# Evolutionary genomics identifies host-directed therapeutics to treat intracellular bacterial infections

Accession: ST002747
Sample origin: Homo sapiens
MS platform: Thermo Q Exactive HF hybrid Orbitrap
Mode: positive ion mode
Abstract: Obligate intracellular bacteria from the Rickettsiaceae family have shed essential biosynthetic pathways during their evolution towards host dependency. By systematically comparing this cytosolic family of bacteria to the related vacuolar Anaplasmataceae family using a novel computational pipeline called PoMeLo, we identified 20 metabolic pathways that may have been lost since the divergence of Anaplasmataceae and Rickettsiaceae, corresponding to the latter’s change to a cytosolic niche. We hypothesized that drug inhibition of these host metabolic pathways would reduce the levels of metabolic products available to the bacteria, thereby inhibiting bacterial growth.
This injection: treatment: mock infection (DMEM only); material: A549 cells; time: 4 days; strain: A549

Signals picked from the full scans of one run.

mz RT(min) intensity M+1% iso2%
717.5258 4.94 1.7e6 - -
1476.1005 4.95 9.4e6 - -
706.1941 4.95 8.0e6 - -
1396.0734 4.95 6.6e6 88 -
740.5215 4.95 3.9e6 - -
1435.1089 4.95 2.6e6 - -
1473.1061 4.96 3.7e6 - -
778.5722 4.96 2.7e6 - -
711.8120 4.96 2.6e6 - -
691.5131 4.96 1.9e6 - -
301.7980 4.96 7.5e6 - -
722.5106 4.96 6.7e6 63 -
369.3512 4.96 3.7e6 - -
820.5847 4.96 3.4e6 - -
888.5700 4.97 8.1e6 - -
858.5993 4.97 4.1e6 - -
733.4952 4.98 8.8e6 - -
863.5623 4.98 4.2e6 67 -
1477.1045 4.99 8.3e6 55 -
733.6787 4.99 1.0e7 37 -
1564.1308 4.99 9.3e6 99 58
628.5382 4.99 7.8e6 - -
731.4112 4.99 7.1e6 - -
1502.1177 4.99 5.1e6 69 -
732.8702 4.99 4.7e6 - -
1474.1160 4.99 4.1e6 100 -
732.2557 4.99 3.4e6 - -
1448.1049 5.00 8.5e6 96 50
790.6094 5.00 5.6e6 50 -
366.0176 5.00 5.5e6 50 -
366.2684 5.00 4.7e6 - -
366.0318 5.00 4.1e6 - -
732.1875 5.01 9.2e6 51 -
732.8991 5.01 8.1e6 - -
366.2824 5.01 3.5e6 - -
754.5354 5.02 3.6e6 - -
833.6767 5.02 3.0e6 - -
904.5383 5.02 2.1e6 - -
881.5941 5.03 9.3e6 - -
1525.1400 5.03 3.3e6 - -
604.5377 5.03 2.7e6 - -
738.1219 5.04 3.7e6 - -
727.0474 5.04 3.7e6 - -
930.6077 5.05 3.6e6 - -
882.5995 5.05 2.8e6 - -
780.5504 5.05 1.9e6 - -
794.5957 5.06 3.6e6 - -
715.5106 5.06 3.2e6 - -
918.6051 5.06 3.0e6 - -
492.4771 5.06 1.4e6 - -
577.5193 5.06 1.0e7 42 -
1571.1072 5.06 3.5e6 - -
1547.1043 5.07 5.2e6 - -
1507.0919 5.07 4.2e6 103 -
776.5427 5.07 2.8e6 - -
510.4878 5.07 2.6e6 - -
301.7981 5.08 5.3e6 - -
1463.1530 5.08 4.9e6 - -
1497.0780 5.08 4.3e6 - -
1437.1349 5.09 7.0e6 86 35
1570.1018 5.09 4.7e6 - -
1544.0872 5.09 4.1e6 105 -
727.0127 5.09 2.4e6 - -
1481.0769 5.09 7.2e6 79 31
733.6186 5.09 5.7e6 - -
372.5228 5.09 2.4e6 - -
372.5344 5.10 2.0e6 - -
754.5741 5.10 1.7e6 - -
1454.0533 5.11 7.1e6 110 73
732.2412 5.11 3.3e6 - -
366.2814 5.11 2.0e6 - -
732.1946 5.12 8.1e6 - -
731.4146 5.12 6.3e6 - -
732.6742 5.12 4.4e6 - -
833.6755 5.12 2.7e6 - -
732.2534 5.12 2.5e6 - -
372.7738 5.12 2.1e6 - -
1523.0971 5.13 6.2e6 - -
732.8941 5.13 5.1e6 - -
732.4311 5.13 4.2e6 - -
1480.0737 5.14 6.4e6 - -
664.4906 5.14 2.7e6 - -
1452.0998 5.14 4.4e6 93 -
875.5616 5.14 2.9e6 - -
892.5911 5.15 1.0e7 52 19
1494.1333 5.15 4.5e6 - -
682.5625 5.15 3.7e6 - -
764.4398 5.15 2.1e6 - -
859.6899 5.16 3.1e6 - -
826.5599 5.16 3.0e6 - -
758.2421 5.16 2.8e6 - -
615.5339 5.16 2.4e6 - -
520.5089 5.16 2.3e6 - -
760.7577 5.16 2.1e6 - -
1498.1037 5.16 6.2e6 - -
758.9293 5.16 6.0e6 - -
780.5901 5.16 3.7e6 73 -
845.6732 5.16 2.3e6 - -
379.0386 5.16 2.1e6 - -
758.1925 5.17 7.8e6 51 -
1506.0893 5.17 3.0e6 - -
379.0260 5.17 2.1e6 - -
379.2770 5.17 2.1e6 - -
379.2897 5.17 1.7e6 - -
536.5037 5.18 5.2e6 - -
759.7503 5.18 5.0e6 - -
301.7859 5.18 4.4e6 - -
757.3656 5.18 4.4e6 - -
1422.0546 5.18 2.0e6 - -
1463.1259 5.19 3.1e6 - -
1529.1424 5.19 2.7e6 - -
758.9054 5.19 2.5e6 - -
918.6060 5.19 2.5e6 - -
820.5833 5.19 1.7e6 - -
1574.1409 5.20 4.3e6 - -
549.4876 5.20 4.3e6 43 -
518.4932 5.20 2.9e6 - -
702.5421 5.20 2.4e6 - -
707.5409 5.20 1.8e6 - -
780.5503 5.21 3.7e6 53 -
724.5272 5.21 8.0e6 32 -
710.5122 5.21 5.1e6 - -
1572.1193 5.21 3.2e6 107 -
1528.0515 5.22 2.7e6 86 -
802.5580 5.22 1.8e6 - -
1472.0693 5.23 4.3e6 66 -
1430.0267 5.23 3.8e6 96 -
1555.1538 5.23 3.2e6 - -
1422.0812 5.23 2.7e6 - -
842.6325 5.23 2.7e6 - -
1466.1090 5.23 2.2e6 - -
800.5413 5.23 1.8e6 - -
858.6021 5.23 1.5e6 - -
1479.1262 5.23 7.8e6 43 -
599.5036 5.23 4.4e6 49 -
1480.0362 5.23 4.3e6 65 -
784.1885 5.23 3.5e6 147 -
785.8337 5.23 2.8e6 - -
1533.1087 5.23 2.5e6 - -
837.6098 5.23 2.2e6 - -
728.5582 5.23 2.0e6 - -
838.5573 5.23 1.8e6 - -
744.5492 5.23 1.7e6 - -
826.5602 5.23 1.5e6 - -
1576.1675 5.24 7.9e6 112 56
1506.1403 5.24 4.9e6 - -
1486.0888 5.24 2.4e6 - -
1456.0379 5.25 6.0e6 98 -
1449.0792 5.25 5.6e6 - -
1575.1269 5.25 2.0e6 - -
913.5805 5.25 1.8e6 - -
785.1887 5.25 1.4e6 - -
930.6062 5.25 1.1e7 67 -
783.3219 5.25 1.9e6 - -
1432.0356 5.26 3.4e6 - -
1453.1113 5.26 1.9e6 - -
653.5496 5.26 1.6e6 - -
575.5032 5.27 5.7e6 - -
1483.0613 5.27 5.5e6 - -
1506.0503 5.27 2.7e6 85 -
1592.1623 5.27 2.6e6 79 -
1406.0272 5.27 2.1e6 - -
760.5341 5.27 1.7e6 - -
730.5399 5.27 1.4e6 - -
603.5346 5.27 1.1e7 50 13
863.5642 5.27 8.3e6 - -
1508.1215 5.27 2.8e6 - -
1424.1012 5.27 2.5e6 102 -
891.5860 5.27 1.8e6 - -
806.5665 5.27 1.7e6 - -
1470.1610 5.28 2.2e6 - -
889.5802 5.29 1.0e7 - -
1408.1115 5.29 7.4e6 87 -
1482.0612 5.29 5.7e6 - -
1384.1111 5.29 5.4e6 - -
1445.1634 5.29 3.0e6 104 61
1534.1560 5.29 1.9e6 - -
704.5567 5.29 8.5e6 - -
736.5270 5.29 3.6e6 54 -
1579.0784 5.29 3.0e6 94 -
576.5069 5.29 2.5e6 - -
716.4838 5.29 2.0e6 - -
1537.1886 5.30 4.8e6 89 -
1438.1223 5.31 8.7e6 88 52
1458.1086 5.31 6.7e6 100 -
890.5821 5.31 6.1e6 - -
1385.1147 5.31 4.8e6 50 -
864.5690 5.31 4.5e6 45 -
821.6129 5.31 3.8e6 - -
1499.1743 5.31 3.2e6 - -
1382.0572 5.31 1.7e6 - -
692.8910 5.31 1.5e6 - -
750.5777 5.31 1.4e6 - -
752.6071 5.31 1.1e7 - -
625.5193 5.31 4.5e6 34 -
1410.1184 5.31 3.9e6 64 -
1483.1287 5.31 3.9e6 - -
894.6054 5.31 1.4e6 - -
1550.1449 5.32 1.1e7 107 -
1462.1232 5.32 7.0e6 81 -
